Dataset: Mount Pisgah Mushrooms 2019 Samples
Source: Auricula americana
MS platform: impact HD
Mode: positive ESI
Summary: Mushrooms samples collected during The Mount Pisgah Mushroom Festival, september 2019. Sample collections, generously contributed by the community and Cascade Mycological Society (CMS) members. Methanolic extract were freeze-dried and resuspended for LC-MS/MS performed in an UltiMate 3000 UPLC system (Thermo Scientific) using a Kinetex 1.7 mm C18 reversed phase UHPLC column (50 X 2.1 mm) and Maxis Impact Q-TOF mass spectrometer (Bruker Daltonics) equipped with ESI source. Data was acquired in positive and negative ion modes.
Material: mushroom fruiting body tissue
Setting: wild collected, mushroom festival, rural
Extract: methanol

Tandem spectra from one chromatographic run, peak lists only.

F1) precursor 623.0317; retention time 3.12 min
peaks = [(393.9632, 140), (413.9716, 108), (415.9651, 112), (455.9808, 139), (475.9930, 139), (477.9849, 300), (540.0032, 804), (541.0076, 97), (558.0135, 233), (623.0320, 999)]

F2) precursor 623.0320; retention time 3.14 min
peaks = [(331.9446, 109), (393.9637, 175), (413.9694, 104), (415.9660, 91), (455.9809, 131), (475.9881, 152), (477.9859, 334), (540.0037, 844), (558.0145, 228), (623.0310, 999)]

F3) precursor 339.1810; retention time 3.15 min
peaks = [(86.0684, 135), (105.0432, 71), (112.0146, 999), (132.0795, 154), (163.0519, 69), (185.0795, 363), (208.0802, 65), (322.2012, 74), (337.1489, 95), (339.1810, 639)]

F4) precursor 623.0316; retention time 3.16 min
peaks = [(393.9646, 153), (413.9697, 123), (415.9653, 108), (455.9822, 183), (475.9883, 194), (477.9833, 378), (540.0037, 967), (541.0053, 103), (558.0159, 268), (623.0319, 999)]

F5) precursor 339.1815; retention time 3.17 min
peaks = [(86.0689, 173), (110.0462, 114), (112.0151, 965), (126.0007, 90), (132.0798, 116), (140.0842, 148), (180.0837, 146), (185.0792, 198), (293.1784, 150), (339.1821, 999)]

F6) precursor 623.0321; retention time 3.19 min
peaks = [(393.9631, 205), (413.9697, 145), (415.9674, 127), (455.9822, 169), (475.9896, 206), (477.9852, 357), (540.0034, 946), (541.0084, 118), (558.0146, 288), (623.0316, 999)]

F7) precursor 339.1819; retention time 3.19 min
peaks = [(86.0691, 153), (110.0473, 110), (112.0150, 999), (126.0014, 76), (132.0793, 64), (179.0983, 141), (184.1128, 72), (185.0793, 188), (276.1913, 101), (339.1813, 694)]

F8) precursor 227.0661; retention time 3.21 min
peaks = [(131.0588, 70), (140.0264, 158), (141.0306, 88), (147.0573, 65), (163.0906, 87), (167.0412, 999), (172.0558, 82), (185.0531, 555), (213.0490, 75), (227.0655, 74)]

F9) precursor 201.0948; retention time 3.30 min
peaks = [(67.0251, 118), (81.0416, 80), (91.0271, 327), (93.0434, 194), (95.0594, 999), (109.0767, 235), (119.0613, 157), (137.0729, 98), (167.0165, 93), (185.0296, 111)]

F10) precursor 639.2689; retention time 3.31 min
peaks = [(239.0444, 279), (240.0457, 59), (257.0559, 497), (258.0600, 71), (275.0677, 999), (276.0713, 84), (369.2206, 64), (439.1597, 941), (440.1635, 295), (441.1645, 46)]

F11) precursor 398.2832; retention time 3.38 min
peaks = [(70.0354, 67), (96.0547, 124), (112.0517, 84), (194.1363, 93), (196.1517, 235), (197.1533, 52), (268.1791, 57), (282.1940, 84), (380.2695, 75), (398.2829, 999)]

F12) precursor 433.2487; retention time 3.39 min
peaks = [(123.0313, 316), (124.0160, 999), (125.0721, 156), (131.0470, 347), (147.0951, 114), (158.0979, 119), (184.1138, 121), (274.1508, 131), (278.1641, 112), (431.2441, 115)]
